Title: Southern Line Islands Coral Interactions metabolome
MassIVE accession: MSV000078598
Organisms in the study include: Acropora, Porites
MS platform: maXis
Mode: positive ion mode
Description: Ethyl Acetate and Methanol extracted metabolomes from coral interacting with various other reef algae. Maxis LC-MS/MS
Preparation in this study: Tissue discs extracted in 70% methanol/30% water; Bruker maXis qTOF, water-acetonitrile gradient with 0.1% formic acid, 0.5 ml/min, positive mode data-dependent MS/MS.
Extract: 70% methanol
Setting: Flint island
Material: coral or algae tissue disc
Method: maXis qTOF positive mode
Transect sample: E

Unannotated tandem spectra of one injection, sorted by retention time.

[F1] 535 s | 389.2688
140.9874;89
149.0228;49
151.1123;57
166.1001;63
177.0882;75
189.0460;54
208.0755;100
223.0971;62
255.2068;60
263.1143;67
287.0414;56
288.1383;75
295.1162;63
313.2765;71
319.1445;60
321.1887;63
331.1381;65
345.1958;68
353.6561;63
369.2491;68
387.2388;52
387.2894;71

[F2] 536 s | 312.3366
109.0639;88
119.0976;84
123.0859;78
133.0991;82
135.0534;71
137.0965;76
139.0071;57
141.0349;69
156.1749;78
158.9255;57
163.0849;100
164.9661;31
192.0383;61
205.9910;84
240.1271;69
243.0536;86
257.1058;65
257.1282;55
285.2138;76
288.2234;39
308.7561;86
310.2513;59

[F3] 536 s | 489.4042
111.1125;72
148.9624;58
158.9631;88
179.1019;78
200.1484;69
206.8861;63
216.9217;71
217.0800;69
221.1635;63
235.1365;86
244.2186;80
270.1673;63
270.3178;82
283.0566;58
301.1756;63
307.2611;65
377.2399;60
401.3134;62
460.3727;71
473.2907;65
479.1151;62
487.3845;100

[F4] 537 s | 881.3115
158.9581;10
177.1177;14
193.1073;9
220.9002;12
265.1010;11
268.9649;12
306.0762;12
373.3267;10
376.3246;11
377.1357;11
405.2265;12
411.0045;10
431.1256;12
471.1074;100
472.0986;42
473.1016;46
474.1068;17
537.8030;13
551.1924;12
637.3757;11
662.4556;11
774.8833;10

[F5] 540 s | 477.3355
109.1013;48
111.0873;35
116.0524;44
121.0670;37
133.0278;43
135.1134;35
149.1372;35
153.0548;64
191.1758;47
193.0809;65
240.2348;42
253.0654;100
263.1599;48
307.2748;36
341.2986;44
363.1745;38
403.1907;42
419.2033;89
422.2488;37
448.3281;39
475.2940;70
475.3434;77

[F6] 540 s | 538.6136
95.0903;21
109.0971;20
123.0835;30
124.0460;27
128.9549;19
138.0629;20
150.1257;19
176.1150;19
217.1151;21
226.9502;20
236.1273;74
240.2750;20
282.3167;30
284.3034;19
286.3091;20
376.9152;24
409.3110;22
417.3227;20
469.3582;33
500.3613;19
518.5576;22
536.6170;100

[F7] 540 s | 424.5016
123.0835;57
123.1196;84
137.1034;89
137.1301;58
161.0956;63
166.1029;49
167.0688;68
173.1325;100
179.1364;47
192.0630;71
203.1101;66
209.0760;53
214.2447;58
257.1152;62
263.1243;59
264.2652;53
302.9707;55
305.1955;55
309.1337;51
325.1105;51
391.3518;58
422.2342;50

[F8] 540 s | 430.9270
133.1013;48
163.0746;69
168.0375;54
179.0671;42
198.1541;68
207.0635;46
211.1764;61
231.1388;44
243.0724;46
245.0932;43
277.9064;49
286.2330;48
298.1984;43
317.1639;45
341.2177;46
364.1879;55
415.2436;48
429.2206;48
429.2591;100
429.2879;44
429.2996;43
429.3351;57

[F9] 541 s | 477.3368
123.0394;30
137.1361;30
150.1355;30
153.0547;100
154.0480;30
165.0887;33
171.0698;60
172.0630;31
218.2016;30
231.0965;31
253.0706;30
277.1074;33
364.2487;30
365.1912;71
366.1964;41
391.3243;36
450.5139;43
457.2857;29
474.3928;31
474.8028;29
475.2902;49
475.3722;54

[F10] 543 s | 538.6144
123.1170;33
133.0623;29
144.0766;31
163.1458;29
167.1435;31
197.0827;33
208.1102;33
209.1451;28
233.0066;33
237.1323;29
239.0979;29
282.3094;90
284.3135;28
296.3591;39
299.1444;31
305.2372;28
384.2030;31
410.0926;34
520.5757;31
521.5848;28
535.3456;35
536.6041;100

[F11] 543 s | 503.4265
107.0878;30
113.0595;27
118.1286;27
138.0559;27
163.0721;28
197.1467;27
273.1063;33
277.1391;31
279.0557;27
293.1368;27
363.3035;32
369.0698;29
415.3792;40
442.4047;27
443.3775;27
446.4295;32
455.3936;31
457.3282;28
458.3120;33
485.3927;59
501.3410;30
501.3916;100

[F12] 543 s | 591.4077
107.9650;43
123.1167;40
135.0024;45
163.0695;39
183.0629;47
217.1180;38
261.0879;37
272.1795;45
297.0893;38
309.2213;48
329.2326;38
347.2999;36
349.1272;36
356.0561;36
432.2086;38
479.2584;100
531.3232;43
553.3575;40
555.3679;46
588.5078;41
589.2479;39
589.4864;52

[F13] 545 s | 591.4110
107.9691;86
139.0187;69
167.1356;69
177.1572;69
297.0926;77
335.2073;94
363.1781;69
378.2609;73
384.2847;90
406.1840;77
414.2989;73
417.3754;77
479.2644;98
485.8120;79
525.3161;74
529.4133;82
530.4882;68
555.3957;79
558.3123;77
588.4833;82
589.3774;100
589.4641;76

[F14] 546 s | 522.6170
113.0953;55
125.0921;65
127.1081;64
137.1359;57
163.1501;64
223.2042;59
233.1157;70
234.1044;55
243.2052;58
258.1116;59
282.3140;59
350.2024;62
351.2125;58
373.2989;86
413.3026;65
464.5114;99
465.5180;90
477.2905;68
489.2087;66
502.3974;59
506.5701;100
507.5274;59

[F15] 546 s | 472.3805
111.1165;13
116.0507;18
120.0856;18
125.0587;13
130.0783;13
135.0438;20
139.1477;12
152.1515;18
153.0536;100
154.0659;38
163.1532;17
165.1038;12
167.1072;14
171.0645;30
172.1143;43
186.0858;14
303.1540;14
305.0889;13
359.2514;13
391.2490;12
441.7230;19
470.3586;16

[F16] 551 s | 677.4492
101.0538;58
149.0276;56
158.9552;58
200.9569;48
263.2014;54
278.1449;54
288.8650;48
291.1563;48
362.9245;56
390.2084;54
461.3242;62
471.1831;52
473.3674;57
475.3745;53
479.2968;52
542.4131;53
547.3145;63
615.5500;56
617.3974;61
643.9026;51
664.4222;56
675.5386;100

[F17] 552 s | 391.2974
107.0791;14
121.0314;14
121.0949;12
126.9753;15
149.0216;100
150.0299;16
153.0533;13
165.0445;14
203.0667;14
205.1196;14
225.0718;14
237.2599;15
248.1616;18
303.1114;13
316.1920;14
321.1306;14
331.1822;13
331.2264;18
365.2620;13
371.7342;15
389.1914;17
389.2496;69

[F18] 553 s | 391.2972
108.9121;13
121.0232;18
137.0940;16
149.0212;100
150.0250;19
159.1160;16
167.0404;20
171.0619;16
184.9879;13
225.0368;12
231.0842;16
273.2246;12
285.8357;13
296.2938;19
303.2270;12
321.2389;15
333.2133;14
343.2094;14
359.2705;16
389.1885;15
389.2458;79
389.3893;15

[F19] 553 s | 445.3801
123.1188;71
173.0565;86
175.1469;80
181.0889;88
193.0821;73
195.0674;78
249.1041;90
251.8730;82
252.0973;88
263.8608;73
313.1358;84
325.1068;80
331.2362;100
345.2478;80
347.2885;98
382.2040;73
399.2382;73
427.2407;90
443.2724;73
443.3223;78
443.3528;96
443.4023;96

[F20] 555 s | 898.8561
171.2108;11
186.1218;7
196.8511;7
259.9257;7
337.1315;7
351.2026;8
362.9192;7
373.1965;9
388.3112;9
391.2809;100
392.2845;37
393.2914;14
406.9317;7
411.3239;9
427.3408;6
495.3051;7
503.3992;6
556.8397;9
560.2817;6
661.4427;6
714.4301;7
793.5786;6

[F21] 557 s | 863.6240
115.0725;12
189.0873;14
211.0578;12
296.1261;12
360.3245;23
391.2846;46
392.2899;16
393.2101;12
393.3072;19
395.2477;13
429.1890;14
474.3511;27
477.3282;23
495.2998;100
496.3077;47
497.3315;14
523.6088;14
524.5762;26
529.3477;13
530.5247;38
531.5178;18
572.3900;16

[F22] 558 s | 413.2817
109.0986;100
110.0994;25
111.1083;23
112.0459;27
123.1255;24
145.1057;26
161.1259;22
179.1337;24
185.1126;24
202.2204;26
209.1826;26
233.1555;28
265.1072;22
281.1176;29
281.1743;25
301.1300;24
302.1414;28
355.2154;22
371.1607;28
375.2593;24
376.3049;24
394.3162;26

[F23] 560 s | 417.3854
108.0540;49
116.0504;56
123.1168;64
132.0769;44
149.0207;51
153.0566;47
177.0858;100
202.1130;46
248.1284;40
273.1426;46
313.3299;63
315.1929;44
333.1665;40
357.1726;47
360.8571;40
361.2958;44
362.2309;48
363.1747;44
395.9209;76
415.1546;53
415.1911;54
415.2763;94

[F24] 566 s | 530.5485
133.0574;54
165.1165;61
189.0514;54
209.7958;53
226.9510;53
235.0858;62
290.1418;52
291.1631;68
348.2903;52
359.2851;52
377.1889;52
377.3126;57
431.3787;59
441.3692;56
446.3236;53
461.3329;59
471.3515;100
486.8121;56
490.2655;56
495.8828;52
528.1888;68
528.4406;53

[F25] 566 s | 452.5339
110.0992;82
139.0795;68
145.0958;72
167.1406;77
171.0174;72
177.0884;73
196.0691;65
205.1230;63
228.2757;72
242.2790;67
247.0880;67
251.1246;90
253.1029;70
262.0853;65
266.2876;68
339.2713;90
351.1787;65
393.1684;78
444.0349;70
449.2732;67
450.2849;100
450.3905;73

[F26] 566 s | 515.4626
107.9710;16
116.0522;15
167.1020;15
200.8694;15
200.9456;16
224.2013;16
288.3173;15
299.1714;17
307.1836;16
345.1607;19
350.1947;16
363.2877;15
399.2178;15
431.2277;18
447.2660;16
459.3364;15
475.3268;17
512.2867;15
512.5621;38
513.4090;100
513.5804;20
513.8015;16

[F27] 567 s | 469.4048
91.1093;51
116.0567;79
137.1009;60
172.1166;93
179.0962;53
215.1193;56
239.1499;67
252.1698;63
268.1260;59
284.2997;52
287.2674;57
288.2735;65
295.1504;75
353.1809;57
357.2246;57
360.3149;57
429.2793;59
467.3115;55
467.3690;59
467.4149;55
467.5355;100
467.8048;77

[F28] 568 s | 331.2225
114.0881;57
123.0370;77
125.0209;55
129.0904;78
144.8682;52
161.1308;53
176.0250;100
194.1121;43
200.0692;53
207.1234;82
233.0792;62
252.7549;52
259.1230;57
271.1458;78
273.1718;68
305.2334;70
308.8500;25
329.1930;45

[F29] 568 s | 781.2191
146.1166;35
158.1308;27
169.0942;30
184.0717;100
197.0822;34
226.9456;41
228.2247;28
270.1799;28
275.1326;29
279.1085;29
295.1470;27
310.1350;29
329.1531;28
423.3288;35
442.8532;35
445.2018;33
445.3676;50
447.9258;30
618.3634;32
647.4332;30
718.4493;31
778.5480;36

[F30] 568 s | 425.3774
103.0525;91
123.0812;86
135.1156;72
139.1101;60
143.0771;68
159.0105;58
173.0773;58
177.1491;57
212.0940;57
232.2170;65
233.0610;68
235.1318;100
253.2361;72
255.1496;60
261.1454;58
325.1424;68
339.2092;66
360.3273;80
380.4253;80
385.1824;65
392.9990;62
423.2202;62

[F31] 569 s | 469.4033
113.0635;74
116.0587;70
123.0811;74
128.9570;83
133.0620;69
149.0859;72
149.1297;70
161.1256;85
172.1141;85
185.0608;69
199.0906;70
219.1371;76
267.0644;76
269.0326;69
333.2383;89
340.3426;93
362.3361;94
409.2015;72
467.1866;70
467.2254;74
467.5337;80
467.8106;100

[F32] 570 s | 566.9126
123.0840;19
136.9166;24
161.1355;16
165.1635;17
180.1736;18
191.1395;20
207.0571;17
226.9521;100
249.1851;17
259.2411;18
264.1189;17
266.7292;17
270.3037;16
277.1894;23
284.2871;19
285.3035;16
327.1979;18
497.3103;20
563.3761;18
564.3690;61
564.4109;27
565.3547;21

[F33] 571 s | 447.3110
80.9330;55
107.9646;39
109.0240;38
153.0511;39
203.1010;36
210.9907;40
217.1994;50
219.0131;37
219.1250;40
222.1257;48
278.3504;43
289.1827;39
304.2356;38
306.3012;40
375.3468;40
389.1881;40
399.2618;37
430.2852;37
445.2339;37
445.3033;50
445.3574;100
445.4404;39

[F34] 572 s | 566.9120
123.0770;17
139.0117;20
139.0681;18
158.9650;18
201.9630;22
215.1459;32
226.9505;100
229.0888;17
244.1843;21
295.1508;18
309.1328;34
313.3228;18
319.1379;21
338.2677;21
338.3195;18
362.9199;34
415.3086;17
433.2437;22
503.3925;22
530.5241;22
565.2570;20
565.3270;28

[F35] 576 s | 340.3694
109.1014;48
119.0846;73
121.0649;50
122.1096;62
124.0151;53
128.1089;59
135.1182;47
149.0985;56
149.1301;61
163.1434;72
184.1095;73
186.1161;62
191.1815;61
194.9704;47
226.2061;45
236.1436;50
270.3146;100
280.1242;73
307.6730;53
323.2295;52
338.2404;58
338.3416;44

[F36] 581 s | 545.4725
122.0977;70
193.0796;43
207.1410;37
259.1300;46
265.1334;38
270.9695;39
275.9360;43
277.1805;41
283.1203;46
333.1766;42
333.3156;44
377.2015;40
380.1761;37
391.2262;38
415.3575;37
423.8336;39
436.4066;41
457.4373;76
484.3135;36
527.4427;75
543.4168;100
543.4385;99

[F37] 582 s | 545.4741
123.1167;22
126.9131;27
195.0509;21
195.1009;21
235.1336;21
241.1582;26
263.1632;25
279.1555;22
288.2030;23
315.2066;27
341.1737;22
423.2639;26
433.2852;36
434.2677;22
449.2939;22
486.3083;31
489.2734;31
527.4400;100
543.0331;22
543.3406;25
543.4052;57
543.4371;96

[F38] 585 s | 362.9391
90.9782;21
121.0737;21
157.1166;18
158.9631;70
185.0424;20
191.1018;20
197.1302;19
207.1325;20
226.9497;24
227.9487;20
249.1806;20
275.2158;21
281.2614;18
291.1810;20
293.1519;19
296.3286;18
301.1343;22
301.1585;21
305.2120;18
361.1887;42
361.2733;100
361.3583;29

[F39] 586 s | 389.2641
107.0775;84
131.0564;64
150.0989;68
153.1353;71
161.0930;51
182.8906;58
184.8859;58
203.9563;58
209.1250;100
231.1661;62
233.0825;57
233.1129;61
251.1250;49
277.1425;64
279.0623;49
279.1155;49
284.1558;52
297.1648;52
326.2060;62
342.2037;52
387.1972;54
387.2376;64

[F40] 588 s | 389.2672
59.9983;23
111.0808;27
113.0593;22
121.0230;23
134.1157;26
138.0885;26
147.1264;26
153.0612;25
182.0972;21
213.1126;24
214.1803;23
215.0579;23
248.9688;22
276.1469;24
278.1549;27
285.1090;22
288.2397;21
308.1752;29
315.1993;23
327.1984;33
332.1530;23
387.2391;100

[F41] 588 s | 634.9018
157.0987;16
158.9602;23
181.0807;16
181.1316;27
211.1067;15
226.9500;100
253.1030;15
279.0818;25
307.2220;17
309.1053;16
310.1419;17
315.9064;15
351.2422;17
474.9625;17
493.3333;16
501.2224;18
549.8134;16
593.3549;16
600.4691;17
615.5206;17
631.5635;24
632.1789;26

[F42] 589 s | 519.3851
180.1016;12
180.8208;13
181.1609;12
243.9474;15
270.3105;12
271.1619;12
291.1358;13
295.1117;17
363.2495;12
363.2798;16
407.2386;100
408.2363;35
419.2146;13
449.2604;14
499.3678;14
516.4354;20
517.2610;20
517.2765;12
517.3203;12
517.3533;31
517.3870;15
517.4496;25

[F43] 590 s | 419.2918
103.0503;67
149.0421;59
159.0304;63
165.0448;73
179.0720;81
191.0653;69
193.0887;62
224.0552;70
235.1241;58
278.1447;62
287.2029;67
299.2401;69
321.1277;81
331.2211;59
335.1520;58
351.1785;64
357.3333;60
359.2208;100
375.2044;56
376.1110;58
417.2439;93
417.3594;66

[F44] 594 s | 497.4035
90.9765;16
103.0769;14
106.1077;16
109.0639;31
109.0972;30
116.0547;18
137.0594;32
138.0279;15
158.9625;67
181.0502;100
199.0616;19
226.9531;40
270.3407;16
279.1622;15
302.1677;18
343.1397;15
417.2376;16
422.1101;17
494.5643;49
495.2591;36
495.3400;54
495.5891;19

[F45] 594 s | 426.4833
90.9784;42
103.8523;39
108.0871;41
112.1134;39
136.1172;41
149.1154;36
161.0148;41
177.0885;35
198.2207;100
202.2149;36
217.2061;42
226.2520;85
227.2579;43
230.2431;37
254.2815;48
255.2874;35
258.2849;40
324.3324;39
357.1397;36
408.4513;95
419.1221;38
424.2268;46

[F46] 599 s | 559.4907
97.0664;15
117.0880;17
138.0300;14
139.0443;14
149.0932;14
163.1073;19
165.0858;15
216.9199;25
226.9489;26
321.1351;15
349.1674;17
420.8465;14
421.2671;15
462.5392;18
500.4693;15
501.3809;14
529.2917;14
556.8406;19
557.2849;15
557.3480;15
557.4017;17
557.4869;100

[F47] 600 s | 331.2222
107.0877;96
135.0809;67
139.1195;88
150.0937;75
184.1171;63
185.0987;60
197.1101;56
239.8922;63
266.1480;83
273.1092;79
307.3546;92
315.1639;88
316.2107;69
329.1694;100

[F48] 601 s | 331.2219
95.0457;91
128.1156;83
163.1153;64
172.1074;100
193.0781;76
207.0549;74
219.1022;95
231.8687;91
239.1533;86
244.2714;69
275.1396;62
312.2421;62
329.1568;67
329.1893;71

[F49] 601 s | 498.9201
90.9765;18
128.1403;19
158.9621;42
161.0123;19
179.1124;20
212.1117;19
226.9503;100
228.9442;21
240.9604;20
252.9040;23
279.1688;18
301.1375;37
345.3183;20
365.2029;23
373.3340;21
433.2188;21
439.2090;18
463.2638;20
495.5662;19
496.3331;42
496.8249;68
497.3297;25

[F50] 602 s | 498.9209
109.0969;11
113.0550;12
123.0392;10
139.1100;13
158.9629;100
198.2209;17
203.1040;17
217.1117;11
226.9510;37
227.2544;12
228.9558;10
275.1389;16
296.8726;12
306.0648;11
309.1296;15
361.2381;11
442.2541;14
456.3701;12
483.3796;13
496.3210;12
497.3228;14
497.4194;21

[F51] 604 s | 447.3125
107.9656;100
123.0416;35
123.1167;34
137.0545;37
138.0395;34
139.1455;34
158.9610;47
281.0941;36
291.2010;50
307.1631;41
319.1947;46
337.2804;37
345.1799;35
398.2408;37
399.2410;50
417.4406;43
431.2821;46
438.8835;40
445.2618;54
445.3181;73
445.3568;79
445.3631;63

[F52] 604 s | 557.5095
125.0166;34
158.9604;35
195.0897;31
216.9204;100
226.9489;95
289.1362;30
291.1568;31
320.2481;30
357.1460;44
417.2649;34
419.2726;35
448.3534;38
453.7640;36
459.3138;32
470.3634;38
487.3356;40
511.3015;31
526.3478;44
527.8192;35
554.5372;39
555.3717;72
555.4417;41

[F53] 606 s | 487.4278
97.1038;38
158.9615;40
191.0824;33
193.0811;59
218.0459;34
228.1019;35
235.0559;35
308.2597;37
333.2791;34
342.8154;32
362.1551;32
392.2976;33
426.3530;44
427.2741;58
444.2415;34
447.3007;35
466.5384;31
469.3499;32
484.5288;46
485.2716;31
485.3502;100
485.3888;40

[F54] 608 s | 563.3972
121.0994;15
136.1102;12
145.0962;16
158.9612;35
207.0694;13
226.9518;100
237.1692;12
247.1292;11
251.2009;14
282.3168;33
283.3140;11
293.1336;11
311.1003;12
379.2413;12
387.2327;12
449.3953;13
520.5804;60
548.5975;13
549.5439;12
560.5082;14
561.3372;38
561.4563;17

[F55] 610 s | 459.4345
129.0768;100
133.0849;72
137.1264;62
138.8449;72
189.0486;72
198.1256;66
213.0660;71
235.1224;75
291.0714;62
325.1601;72
331.2139;72
347.1471;65
347.2583;74
349.1711;62
360.1721;63
374.2721;63
391.2054;62
403.3163;62
405.3334;65
415.3165;63
456.3318;63
457.1677;95

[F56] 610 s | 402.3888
107.0835;10
114.9719;14
121.1018;11
132.0836;12
135.0806;10
148.9741;10
150.0522;10
150.0898;100
151.0921;33
173.1321;11
207.1089;11
221.0652;12
234.0463;10
249.1100;12
249.1791;11
255.0857;12
283.2668;10
299.2195;10
313.1952;11
315.1991;11
329.1561;11
359.2357;11

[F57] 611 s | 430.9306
117.1443;24
150.1035;26
158.9623;100
159.1111;22
184.8849;26
185.1180;22
205.0750;23
218.1369;24
219.1022;25
226.9464;37
277.1373;23
277.2964;22
305.1399;24
315.1610;22
321.2784;30
333.2826;22
349.1645;23
363.2391;23
415.2762;22
427.2822;23
429.2542;44
429.3240;57

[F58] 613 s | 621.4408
182.0835;49
216.9195;94
226.9476;80
233.1943;61
235.1318;58
305.2538;53
321.2504;58
335.2576;60
340.3459;76
348.8919;51
349.1634;63
380.2368;49
409.2776;56
435.2747;48
456.4208;54
467.2895;48
495.5588;49
510.5588;83
618.4589;94
619.3867;97
619.4709;77
619.4991;100

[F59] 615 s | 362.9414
153.0551;14
158.9642;79
163.0782;14
180.1085;14
193.0863;15
226.9516;48
227.9560;16
243.0520;15
247.2371;15
272.1682;15
275.2041;15
277.1523;16
289.1855;14
293.1660;27
301.1497;19
301.2223;13
305.2531;16
343.1971;17
345.2170;14
361.1882;48
361.2347;52
361.2740;100

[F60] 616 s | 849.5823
162.1340;57
186.1280;66
215.1327;49
223.0632;48
226.9534;76
227.1003;49
242.9389;58
337.1730;50
345.1615;46
358.1082;52
372.3219;54
375.2849;77
443.1918;49
443.2630;51
447.1056;49
466.5345;97
467.5289;50
480.5496;100
498.9543;47
510.5596;71
846.5421;47
847.5694;52

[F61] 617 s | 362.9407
90.9769;26
122.9780;31
123.1171;57
137.0480;24
141.0424;28
153.0496;26
158.9618;100
205.1127;26
208.1138;28
216.0993;27
226.9514;48
228.2438;25
228.9570;25
249.1396;27
271.1766;25
277.1746;32
303.2455;27
360.3516;27
361.1733;46
361.2349;92
361.2670;91
361.3199;54

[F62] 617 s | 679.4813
125.1305;68
158.9660;71
199.0579;68
200.9607;76
226.9504;100
235.1237;68
261.1112;80
286.3249;70
347.1601;77
350.2076;71
362.9178;67
500.3586;68
512.2893;83
574.3807;86
661.4455;79
663.4492;71
676.5536;91
676.6403;76
677.3737;83
677.4264;77
677.4619;85
677.8168;71

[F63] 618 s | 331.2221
98.0395;72
109.0990;100
117.0644;77
123.0812;83
166.0822;51
223.0079;49
231.1355;40
266.1027;60
275.0995;64
275.1297;89
285.1427;70
301.1819;81
329.1942;53
